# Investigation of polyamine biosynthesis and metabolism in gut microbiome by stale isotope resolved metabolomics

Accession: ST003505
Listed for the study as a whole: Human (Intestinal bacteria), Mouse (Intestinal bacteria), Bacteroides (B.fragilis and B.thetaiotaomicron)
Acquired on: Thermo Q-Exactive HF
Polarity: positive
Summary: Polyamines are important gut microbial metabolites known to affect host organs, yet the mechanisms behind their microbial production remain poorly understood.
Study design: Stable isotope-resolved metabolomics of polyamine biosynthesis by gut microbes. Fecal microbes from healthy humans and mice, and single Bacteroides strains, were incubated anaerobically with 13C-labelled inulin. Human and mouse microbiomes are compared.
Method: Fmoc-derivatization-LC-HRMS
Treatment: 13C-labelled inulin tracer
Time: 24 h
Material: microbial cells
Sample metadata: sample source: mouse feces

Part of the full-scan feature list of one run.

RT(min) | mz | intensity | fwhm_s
6.02 | 747.406 | 2.0e6 | 7
6.02 | 139.112 | 1.6e6 | 7
6.03 | 149.045 | 5.7e5 | 9
6.03 | 230.175 | 5.3e5 | 5
6.03 | 679.870 | 2.6e6 | 8
6.04 | 114.091 | 2.9e6 | 4
6.04 | 212.164 | 1.4e6 | 6
6.04 | 108.053 | 9.6e5 | 3
6.05 | 130.155 | 1.3e6 | 2
6.05 | 680.873 | 8.5e5 | 9
6.06 | 262.237 | 1.4e6 | 5
6.06 | 306.263 | 5.1e5 | 5
6.06 | 81.070 | 2.4e6 | 5
6.06 | 91.039 | 1.7e6 | 2
6.06 | 115.112 | 1.2e6 | 12
6.06 | 131.156 | 8.7e5 | 52
6.07 | 130.199 | 5.1e5 | 8
6.08 | 102.128 | 2.1e6 | 10
6.09 | 136.021 | 1.8e6 | 2
6.09 | 130.154 | 1.3e6 | 5
6.09 | 130.122 | 7.4e5 | 7
6.09 | 619.287 | 5.9e5 | 6
6.10 | 91.039 | 1.7e6 | 3
6.10 | 81.070 | 2.3e6 | 3
6.10 | 498.223 | 1.3e6 | 6
6.10 | 131.157 | 6.3e5 | 2
6.11 | 108.053 | 9.6e5 | 4
6.11 | 464.709 | 7.3e5 | 6
6.11 | 197.165 | 7.1e5 | 5
6.12 | 484.207 | 9.7e5 | 12
6.12 | 131.165 | 5.2e5 | 11
6.13 | 81.070 | 2.3e6 | 5
6.13 | 136.021 | 1.8e6 | 2
6.14 | 85.065 | 9.3e5 | 8
6.15 | 344.095 | 2.9e6 | 5
6.15 | 79.055 | 1.7e6 | 3
6.16 | 89.060 | 3.5e6 | 2
6.16 | 102.128 | 2.0e6 | 6
6.16 | 493.719 | 1.8e6 | 5
6.16 | 257.222 | 8.5e5 | 5
6.17 | 91.039 | 1.5e6 | 2
6.17 | 137.060 | 7.1e5 | 217
6.17 | 104.050 | 3.1e6 | 8
6.17 | 79.055 | 1.8e6 | 2
6.18 | 101.096 | 1.6e6 | 6
6.18 | 149.045 | 5.5e5 | 4
6.18 | 216.195 | 1.5e6 | 5
6.18 | 108.053 | 9.1e5 | 6
6.19 | 116.053 | 1.7e6 | 10
6.19 | 211.075 | 1.3e6 | 5
6.19 | 130.155 | 1.4e6 | 4
6.19 | 761.402 | 7.2e5 | 5
6.19 | 130.199 | 6.1e5 | 4
6.20 | 79.055 | 2.0e6 | 3
6.20 | 535.120 | 7.3e5 | 11
6.20 | 130.119 | 5.4e5 | 1
6.21 | 104.050 | 3.3e6 | 3
6.21 | 91.039 | 1.8e6 | 7
6.21 | 81.070 | 2.2e6 | 1
6.21 | 130.154 | 1.5e6 | 8
6.22 | 150.027 | 1.0e6 | 23
6.22 | 597.291 | 6.2e5 | 5
6.23 | 130.199 | 5.1e5 | 3
6.24 | 81.070 | 2.2e6 | 2
6.25 | 85.065 | 9.4e5 | 2
6.25 | 149.045 | 5.5e5 | 7
6.25 | 578.125 | 1.1e6 | 6
6.25 | 373.303 | 5.8e5 | 23
6.26 | 130.155 | 1.7e6 | 3
6.26 | 130.123 | 6.5e5 | 9
6.26 | 80.050 | 1.3e6 | 23
6.26 | 131.156 | 8.8e5 | 7
6.27 | 130.154 | 1.6e6 | 6
6.27 | 81.070 | 2.4e6 | 3
6.27 | 139.112 | 1.5e6 | 3
6.27 | 130.119 | 5.5e5 | 3
6.28 | 136.021 | 2.3e6 | 12
6.28 | 101.096 | 1.7e6 | 2
6.29 | 491.228 | 7.3e5 | 7
6.29 | 104.050 | 2.8e6 | 2
6.30 | 89.060 | 3.8e6 | 3
6.30 | 108.053 | 9.1e5 | 2
6.30 | 87.081 | 8.9e5 | 24
6.30 | 91.039 | 1.9e6 | 3
6.30 | 419.109 | 6.8e5 | 5
6.30 | 516.248 | 5.4e5 | 5
6.30 | 527.213 | 5.3e5 | 6
6.31 | 119.086 | 1.5e6 | 7
6.31 | 242.284 | 1.1e6 | 8
6.31 | 130.123 | 6.5e5 | 13
6.31 | 79.055 | 1.8e6 | 4
6.31 | 147.080 | 7.0e5 | 7
6.31 | 87.045 | 6.2e5 | 12
6.32 | 101.096 | 1.6e6 | 4
6.33 | 149.045 | 6.0e5 | 2
6.33 | 130.120 | 5.6e5 | 2
6.33 | 136.021 | 1.9e6 | 3
6.34 | 80.050 | 1.2e6 | 4
6.34 | 460.192 | 7.1e5 | 6
6.35 | 81.070 | 2.3e6 | 6
6.35 | 91.039 | 1.8e6 | 8
6.35 | 358.056 | 1.7e6 | 6
6.35 | 130.198 | 6.3e5 | 2
6.35 | 209.042 | 1.0e6 | 7
6.35 | 88.076 | 7.1e5 | 85
6.37 | 866.373 | 6.6e5 | 5
6.37 | 79.055 | 1.8e6 | 4
6.37 | 115.112 | 1.2e6 | 16
6.38 | 104.050 | 3.0e6 | 5
6.38 | 114.091 | 3.0e6 | 21
6.38 | 139.112 | 1.5e6 | 8
6.39 | 130.198 | 5.9e5 | 2
6.40 | 108.053 | 1.1e6 | 10
6.40 | 85.065 | 1.0e6 | 12
6.41 | 116.053 | 1.6e6 | 8
6.41 | 130.154 | 1.6e6 | 8
6.42 | 149.977 | 7.3e5 | 182
6.43 | 136.021 | 1.9e6 | 10
6.43 | 372.072 | 8.5e5 | 5
6.43 | 81.070 | 2.3e6 | 3
6.43 | 95.086 | 7.3e5 | 69
6.45 | 149.045 | 5.7e5 | 15
6.46 | 588.281 | 1.8e6 | 6
6.46 | 79.055 | 1.7e6 | 3
6.46 | 101.096 | 1.6e6 | 6
6.46 | 139.112 | 1.5e6 | 2
6.46 | 135.117 | 1.1e6 | 93
6.46 | 541.229 | 5.6e5 | 6
6.47 | 104.050 | 3.0e6 | 3
6.47 | 115.112 | 1.1e6 | 3
6.47 | 130.198 | 5.4e5 | 2
6.47 | 79.055 | 1.7e6 | 5
6.47 | 116.053 | 1.7e6 | 20
6.49 | 91.039 | 1.8e6 | 5
6.49 | 167.993 | 8.2e5 | 8
6.49 | 104.050 | 3.4e6 | 3
6.50 | 130.119 | 5.4e5 | 3
6.51 | 114.091 | 2.9e6 | 3
6.51 | 115.112 | 1.1e6 | 3
6.51 | 432.110 | 8.9e5 | 7
6.51 | 102.128 | 2.2e6 | 21
6.52 | 130.155 | 1.7e6 | 2
6.53 | 139.112 | 1.5e6 | 3
6.53 | 119.086 | 8.5e5 | 7
6.53 | 130.199 | 6.5e5 | 4
6.53 | 114.091 | 2.9e6 | 4
6.53 | 191.085 | 7.6e5 | 7
6.54 | 88.112 | 1.6e6 | 2
6.54 | 485.722 | 1.2e6 | 5
6.54 | 479.228 | 7.1e5 | 11
6.54 | 438.218 | 6.9e5 | 6
6.54 | 183.080 | 6.4e5 | 124
6.54 | 130.123 | 5.8e5 | 4
6.55 | 91.039 | 1.8e6 | 3
6.55 | 108.053 | 9.7e5 | 5
6.55 | 553.229 | 5.2e5 | 8
6.56 | 101.096 | 1.7e6 | 7
6.56 | 115.112 | 1.0e6 | 3
6.56 | 875.428 | 7.7e5 | 5
6.57 | 85.065 | 1.0e6 | 3
6.57 | 130.119 | 5.9e5 | 3
6.58 | 130.199 | 5.9e5 | 2
6.59 | 102.128 | 2.2e6 | 4
6.59 | 136.021 | 1.8e6 | 4
6.59 | 605.198 | 9.2e5 | 5
6.60 | 91.039 | 1.6e6 | 2
6.60 | 118.086 | 8.1e5 | 72
6.60 | 465.213 | 3.6e6 | 6
6.61 | 130.155 | 2.0e6 | 4
6.61 | 136.021 | 1.8e6 | 2
6.61 | 443.228 | 8.0e5 | 4
6.61 | 289.248 | 7.0e5 | 4
6.62 | 114.091 | 3.2e6 | 2
6.62 | 198.185 | 7.7e5 | 5
6.62 | 149.045 | 5.8e5 | 5
6.62 | 131.165 | 6.3e5 | 11
6.63 | 89.060 | 3.6e6 | 4
6.63 | 81.070 | 2.3e6 | 4
6.63 | 85.065 | 9.6e5 | 8
6.63 | 108.053 | 9.0e5 | 3
6.63 | 180.174 | 8.1e5 | 5
6.63 | 208.096 | 7.8e5 | 6
6.63 | 440.181 | 5.8e5 | 5
6.63 | 401.180 | 5.4e5 | 6
6.64 | 567.244 | 1.0e6 | 8
6.64 | 202.082 | 8.5e5 | 5
6.64 | 381.144 | 8.1e5 | 6
6.64 | 195.080 | 7.8e5 | 9
6.64 | 130.123 | 6.4e5 | 11
6.64 | 130.154 | 1.6e6 | 7
6.64 | 420.152 | 1.4e6 | 5
6.64 | 159.076 | 8.2e5 | 6
6.65 | 130.119 | 6.2e5 | 3
6.65 | 176.103 | 5.8e5 | 5
6.66 | 89.060 | 3.5e6 | 3
6.66 | 130.198 | 6.3e5 | 6
6.67 | 147.076 | 1.9e6 | 5
6.67 | 130.154 | 1.7e6 | 5
6.67 | 130.050 | 1.1e6 | 5
6.67 | 131.156 | 8.5e5 | 12
6.67 | 178.077 | 6.6e5 | 9
6.68 | 595.239 | 2.7e6 | 6
6.68 | 133.061 | 2.4e6 | 5
6.68 | 136.021 | 1.8e6 | 2
6.68 | 79.055 | 1.8e6 | 3
6.68 | 785.283 | 5.7e5 | 4
6.68 | 104.050 | 3.0e6 | 3
6.68 | 439.205 | 8.2e5 | 8
6.68 | 88.076 | 7.2e5 | 59
6.68 | 170.117 | 5.9e5 | 7
6.68 | 177.050 | 5.7e5 | 5
6.68 | 192.138 | 5.4e5 | 7
6.69 | 426.076 | 8.8e5 | 6
6.70 | 91.039 | 1.8e6 | 8
6.70 | 180.088 | 1.2e6 | 9
6.70 | 195.138 | 5.7e5 | 10
6.70 | 410.102 | 3.7e6 | 6
6.70 | 114.091 | 2.7e6 | 1
6.70 | 192.032 | 1.5e6 | 6
6.70 | 149.026 | 1.3e6 | 6
6.70 | 386.125 | 9.6e5 | 6
6.71 | 81.070 | 2.3e6 | 3
6.71 | 79.055 | 1.9e6 | 11
6.71 | 216.159 | 1.5e6 | 6
6.71 | 137.132 | 1.1e6 | 69
6.72 | 438.202 | 3.2e6 | 8
6.72 | 136.021 | 2.0e6 | 4
6.72 | 242.113 | 1.2e6 | 8
6.72 | 775.234 | 5.7e5 | 5
6.72 | 324.122 | 1.2e6 | 6
6.72 | 797.216 | 6.6e5 | 5
6.73 | 130.154 | 1.7e6 | 4
6.73 | 101.096 | 1.6e6 | 1
6.74 | 81.070 | 2.4e6 | 2
6.75 | 804.391 | 3.5e6 | 6
6.75 | 89.060 | 3.4e6 | 3
6.75 | 114.091 | 2.9e6 | 3
6.75 | 605.198 | 1.1e6 | 6
6.75 | 402.699 | 8.9e5 | 6
6.75 | 826.373 | 5.9e5 | 5
6.76 | 582.324 | 8.8e5 | 6
6.76 | 131.158 | 7.1e5 | 2
6.77 | 101.096 | 1.6e6 | 4
6.77 | 166.159 | 6.6e5 | 5
6.77 | 130.199 | 6.3e5 | 4
6.77 | 131.165 | 5.2e5 | 4
6.77 | 211.180 | 1.5e6 | 5
6.78 | 114.091 | 3.0e6 | 2
6.78 | 232.190 | 5.5e5 | 5
6.78 | 80.050 | 1.5e6 | 20
6.78 | 85.065 | 9.4e5 | 6
6.78 | 211.075 | 6.1e5 | 8
6.79 | 130.123 | 6.7e5 | 10
6.80 | 89.060 | 3.6e6 | 2
6.80 | 136.021 | 1.8e6 | 3
6.80 | 81.070 | 2.3e6 | 2
6.80 | 193.065 | 1.2e6 | 11
6.81 | 165.070 | 2.8e6 | 11
6.81 | 116.053 | 1.5e6 | 2
6.81 | 131.156 | 9.9e5 | 8
6.81 | 173.165 | 5.5e5 | 5
6.82 | 115.112 | 1.2e6 | 18
6.82 | 234.091 | 1.0e6 | 5
6.82 | 292.096 | 9.3e5 | 5
6.82 | 89.060 | 3.7e6 | 4
6.82 | 139.112 | 2.0e6 | 22
6.82 | 680.244 | 6.3e5 | 7
6.83 | 104.050 | 3.1e6 | 2
6.83 | 452.217 | 2.8e6 | 10
6.83 | 101.096 | 1.6e6 | 3
6.84 | 660.270 | 3.0e6 | 6
6.84 | 656.256 | 2.0e6 | 6
6.84 | 136.021 | 1.9e6 | 2
6.84 | 80.050 | 1.3e6 | 4
6.85 | 114.091 | 2.9e6 | 2
6.85 | 85.065 | 8.4e5 | 3
6.86 | 130.154 | 1.7e6 | 5
6.86 | 100.084 | 6.5e5 | 94
6.86 | 149.045 | 5.9e5 | 17
6.87 | 136.021 | 1.8e6 | 2
6.88 | 408.191 | 1.7e6 | 6
6.88 | 334.294 | 1.7e6 | 5
6.88 | 270.108 | 1.0e6 | 5
6.88 | 452.253 | 8.1e5 | 5
6.88 | 246.152 | 7.4e5 | 12
6.88 | 381.144 | 5.5e5 | 6
6.89 | 114.091 | 2.8e6 | 3
6.89 | 362.326 | 1.7e6 | 6
6.89 | 186.221 | 1.3e6 | 5
6.89 | 386.124 | 1.1e6 | 7
6.89 | 453.221 | 9.0e5 | 10
6.89 | 399.154 | 6.8e5 | 5
6.89 | 212.103 | 5.9e5 | 5
6.89 | 227.960 | 9.8e5 | 6
6.89 | 256.129 | 7.7e5 | 10
6.90 | 108.053 | 1.1e6 | 20
6.90 | 130.119 | 6.8e5 | 5
6.90 | 101.096 | 1.5e6 | 3
6.90 | 516.207 | 7.3e5 | 6
6.90 | 399.128 | 6.3e5 | 6
6.92 | 81.070 | 2.3e6 | 3
6.92 | 131.156 | 8.7e5 | 3
6.92 | 444.186 | 7.6e5 | 5
6.92 | 265.070 | 6.1e5 | 6
6.92 | 559.015 | 1.7e6 | 7
6.92 | 130.198 | 6.6e5 | 2
6.93 | 130.154 | 1.8e6 | 10
6.93 | 850.378 | 1.6e6 | 6
6.93 | 101.096 | 1.6e6 | 2
6.94 | 91.039 | 1.6e6 | 3
6.95 | 81.070 | 2.2e6 | 1
6.95 | 116.053 | 1.7e6 | 22
6.95 | 131.165 | 5.6e5 | 2
6.96 | 79.055 | 1.9e6 | 6
6.96 | 284.123 | 6.1e5 | 5
6.96 | 872.360 | 5.5e5 | 6
6.96 | 115.112 | 1.2e6 | 10
6.96 | 525.270 | 6.0e5 | 4
6.97 | 80.050 | 1.4e6 | 16
6.97 | 136.021 | 1.9e6 | 7
6.97 | 258.144 | 8.8e5 | 6
6.97 | 272.258 | 6.2e5 | 5
6.98 | 89.060 | 3.8e6 | 5
6.98 | 101.096 | 1.6e6 | 2
6.98 | 114.091 | 2.9e6 | 7
6.99 | 130.118 | 5.6e5 | 2
7.00 | 101.096 | 1.5e6 | 1
7.01 | 238.086 | 2.2e6 | 6
7.01 | 88.112 | 1.8e6 | 28
7.01 | 459.194 | 1.1e6 | 6
7.01 | 85.065 | 9.3e5 | 9
7.01 | 461.200 | 8.9e5 | 5
7.01 | 130.119 | 6.8e5 | 2
7.01 | 115.039 | 6.7e5 | 5
7.01 | 130.122 | 6.5e5 | 7
7.02 | 195.080 | 3.0e6 | 6
7.02 | 328.154 | 3.0e6 | 6
7.02 | 502.194 | 1.1e6 | 8
7.02 | 460.197 | 1.1e6 | 6
7.02 | 457.187 | 8.8e5 | 6
7.02 | 521.104 | 6.7e5 | 6
7.02 | 368.112 | 6.3e5 | 7
7.02 | 130.200 | 5.5e5 | 2
7.02 | 87.044 | 1.9e6 | 5
7.02 | 139.112 | 1.5e6 | 7
7.02 | 458.190 | 1.4e6 | 5
7.03 | 81.070 | 2.6e6 | 8
7.03 | 121.101 | 8.0e5 | 124
7.03 | 113.096 | 6.7e5 | 103
7.03 | 97.101 | 6.7e5 | 70
7.04 | 372.237 | 1.3e6 | 5
7.04 | 127.075 | 1.3e6 | 6
7.04 | 111.081 | 1.3e6 | 8
7.04 | 337.200 | 5.8e5 | 6
7.04 | 133.101 | 1.7e6 | 6
7.04 | 101.096 | 1.5e6 | 2
7.04 | 149.096 | 1.5e6 | 7
7.04 | 401.272 | 1.2e6 | 7
7.04 | 125.096 | 8.1e5 | 8
7.04 | 290.296 | 6.8e5 | 6
7.04 | 130.198 | 6.7e5 | 2
7.04 | 329.157 | 6.5e5 | 5
7.04 | 123.081 | 6.1e5 | 21
7.05 | 153.091 | 2.7e6 | 6
7.05 | 88.112 | 1.9e6 | 3
7.05 | 130.122 | 8.4e5 | 4
7.05 | 393.166 | 5.9e5 | 5
7.05 | 129.091 | 5.9e5 | 8
7.05 | 150.039 | 3.1e6 | 5
7.06 | 377.192 | 2.5e6 | 5
7.06 | 284.128 | 1.3e6 | 5
7.06 | 85.065 | 1.1e6 | 12
7.06 | 131.156 | 1.0e6 | 23
7.06 | 731.396 | 9.3e5 | 5
7.06 | 174.039 | 7.8e5 | 6
7.06 | 255.206 | 5.2e5 | 5
7.06 | 87.044 | 2.7e6 | 2
7.06 | 130.119 | 6.5e5 | 3
7.07 | 147.080 | 1.6e6 | 7
7.07 | 852.391 | 9.9e5 | 7
7.07 | 426.699 | 8.1e5 | 6
7.07 | 95.086 | 7.7e5 | 38
7.07 | 88.040 | 6.8e5 | 5
7.07 | 371.206 | 6.1e5 | 6
7.08 | 350.099 | 6.1e5 | 5
7.08 | 130.154 | 2.0e6 | 6
7.09 | 437.134 | 8.0e5 | 6
7.09 | 100.040 | 2.2e6 | 2
7.09 | 226.118 | 6.8e5 | 6
7.09 | 130.199 | 6.5e5 | 3
7.09 | 236.141 | 6.4e5 | 5
7.10 | 101.096 | 1.9e6 | 4
7.10 | 81.070 | 2.3e6 | 2
7.10 | 83.086 | 7.3e5 | 50
7.11 | 87.044 | 3.0e6 | 5
7.11 | 422.207 | 1.9e6 | 7
7.11 | 91.039 | 1.8e6 | 17
7.11 | 122.064 | 5.7e5 | 6
7.11 | 130.197 | 5.3e5 | 3
7.12 | 136.021 | 1.7e6 | 2
